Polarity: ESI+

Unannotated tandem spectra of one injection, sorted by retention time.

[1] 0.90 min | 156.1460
strong (>30%): 130.0720 98.1018 87.0718 86.0639 82.0695 70.0686
medium (5-30%): 107.0783 96.0844 81.0740 81.0613 80.0557 79.0587 77.0431 72.0479

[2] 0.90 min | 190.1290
strong (>30%): 130.0706 119.0761 118.0700 91.0590
medium (5-30%): 131.0727 128.0717 128.0529 120.0848 117.0620 116.0561 104.0586 103.0582 92.0624 77.0428

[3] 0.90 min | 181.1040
strong (>30%): 125.0756 70.0691
medium (5-30%): 181.1049 153.1091 126.0779 115.0580 98.0616 97.0805 84.0484 80.0520
weak (<5%): 154.0696 91.0611 85.0799 68.0564

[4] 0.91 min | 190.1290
strong (>30%): 130.0705 119.0758 118.0704 91.0580
medium (5-30%): 156.0876 131.0727 120.0828 117.0617 116.0523 104.0559 103.0583 77.0434
weak (<5%): 159.0657 116.0675

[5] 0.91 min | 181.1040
strong (>30%): 125.0760 70.0688
medium (5-30%): 181.1036 153.1079 126.0787 115.0599 98.0650 84.0480
weak (<5%): 111.0618 91.0608 86.1042 85.0796 80.0546 77.0434

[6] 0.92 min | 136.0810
strong (>30%): 119.0404 91.0568 82.0683
medium (5-30%): 108.0598 107.0764 107.0549 106.0675 94.0728 94.0542 92.0315 89.0457 81.0644 77.0431 72.0867

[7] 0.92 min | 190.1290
strong (>30%): 130.0710 119.0775 118.0695 91.0595
medium (5-30%): 131.0740 120.0865 117.0585 116.0555 106.0646 105.0744 104.0538 103.0583 89.0433 77.0421

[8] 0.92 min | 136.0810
strong (>30%): 119.0403 107.0528 91.0587 82.0699 80.0539
medium (5-30%): 123.0986 119.1317 106.0692 94.0663 94.0445 92.0297 90.0497 77.0417 65.0423

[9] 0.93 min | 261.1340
strong (>30%): 136.0809 107.0539
medium (5-30%): 155.0861 154.0789 153.0715 137.0802 119.0540 113.0762 108.0583
weak (<5%): 188.1153 147.0500 91.0582

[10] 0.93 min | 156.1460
strong (>30%): 98.1006 87.0725 86.0638 82.0694 70.0689
medium (5-30%): 130.0699 128.0627 115.0593 96.0844 81.0730 80.0541 79.0589 77.0443 72.0479

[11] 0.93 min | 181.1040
strong (>30%): 125.0762 70.0694
medium (5-30%): 181.1052 126.0798 115.0592 98.0627 97.0798 84.0486 80.0530
weak (<5%): 153.1120 123.1016 91.0608 82.0690 71.0713

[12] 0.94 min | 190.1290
strong (>30%): 130.0706 119.0769 118.0696 91.0585
medium (5-30%): 120.0821 116.0539 105.0737 104.0581 103.0592 89.0429 77.0438
weak (<5%): 172.0448 131.0755 117.0628

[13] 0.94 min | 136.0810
strong (>30%): 119.0392 107.0546 92.0282 91.0587 82.0671
medium (5-30%): 123.0984 109.0520 96.0859 95.0430 94.0695 94.0452 81.0619 80.0531 77.0414

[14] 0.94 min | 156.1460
strong (>30%): 98.1013 87.0719 86.0639 82.0690 70.0696
medium (5-30%): 130.0694 96.0856 88.0777 83.0753 81.0745 81.0601 80.0524 79.0585 72.0487

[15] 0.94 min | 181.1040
strong (>30%): 125.0757 70.0693
medium (5-30%): 181.1052 115.0589 98.0645 97.0806 84.0488
weak (<5%): 153.1061 151.0937 126.0777 94.0688 86.0980 80.0526 71.0705

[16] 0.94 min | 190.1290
strong (>30%): 130.0701 119.0773 118.0697 91.0574
medium (5-30%): 120.0840 117.0617 116.0554 115.0610 105.0773 104.0532 103.0583 93.0666 89.0397 77.0392

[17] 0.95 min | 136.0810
strong (>30%): 119.0396 107.0525 92.0275 91.0589 82.0699 80.0521
medium (5-30%): 107.0605 106.0680 96.0849 79.0586 77.0435 67.0544 67.0424 65.0425

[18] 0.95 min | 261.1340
strong (>30%): 107.0538
medium (5-30%): 154.0792 136.0810 119.0543 113.0755 108.0570 98.0647 91.0586 77.0426 70.0688
weak (<5%): 155.0843 153.0720 137.0818 96.0489

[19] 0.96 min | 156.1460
strong (>30%): 98.1006 87.0726 86.0641 82.0684 70.0690
medium (5-30%): 130.0704 117.0618 115.0597 106.0697 96.0860 81.0608 80.0517 79.0578 72.0483

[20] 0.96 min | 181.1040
strong (>30%): 125.0762 70.0693
medium (5-30%): 181.1038 98.0650 84.0490
weak (<5%): 153.1057 126.0777 115.0598 108.0861 108.0489 97.0799 80.0520 71.0721 68.0533

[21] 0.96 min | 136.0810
strong (>30%): 121.0780 119.0430 96.0860 94.0692 91.0579 82.0687 80.0539 77.0421
medium (5-30%): 123.0964 120.0871 108.0484 107.0560 106.0665 93.0596

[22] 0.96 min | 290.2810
strong (>30%): 242.2564 88.0799
medium (5-30%): 243.2613 118.0917
weak (<5%): 272.2654 130.0710 89.0822 74.0632

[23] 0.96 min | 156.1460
strong (>30%): 98.1010 87.0719 86.0641 82.0691 70.0689
medium (5-30%): 130.0721 128.0680 115.0582 96.0850 81.0728 81.0580 80.0537 79.0582 72.0492

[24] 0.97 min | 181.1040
strong (>30%): 125.0764 70.0689
medium (5-30%): 181.1047 126.0790 98.0648 84.0488 80.0538
weak (<5%): 153.1449 153.1077 116.0581 115.0599 114.0538 91.0604 82.0657

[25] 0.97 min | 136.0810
strong (>30%): 121.0820 119.0409 96.0868 94.0689 91.0575 82.0685 80.0546 79.0582 77.0440
medium (5-30%): 121.0307 107.0443 106.0688 95.0698 67.0425

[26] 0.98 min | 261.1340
strong (>30%): 107.0538
medium (5-30%): 154.0797 136.0812 119.0538 113.0759 108.0573 98.0640 91.0587 77.0425 70.0688
weak (<5%): 155.0856 153.0715 137.0811 96.0492

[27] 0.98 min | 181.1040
strong (>30%): 125.0760 70.0691
medium (5-30%): 181.1054 126.0800 98.0657 84.0482
weak (<5%): 153.1085 115.0581 108.0833 97.0777 94.0693 82.0689 80.0560 80.0458

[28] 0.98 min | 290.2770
strong (>30%): 242.2559 88.0800
medium (5-30%): 243.2610 130.0707 118.0903
weak (<5%): 122.0874 89.0835 74.0632

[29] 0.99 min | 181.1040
strong (>30%): 125.0758 70.0693
medium (5-30%): 181.1050 153.1078 126.0798 97.0803 84.0487
weak (<5%): 140.0581 109.0785 98.0636 86.1024 81.0596 80.0553 68.0521

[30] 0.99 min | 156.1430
strong (>30%): 130.0708 98.1011 87.0726 86.0640 82.0688 70.0692
medium (5-30%): 115.0598 107.0774 96.0847 88.0789 80.0542 79.0583 77.0437 72.0496
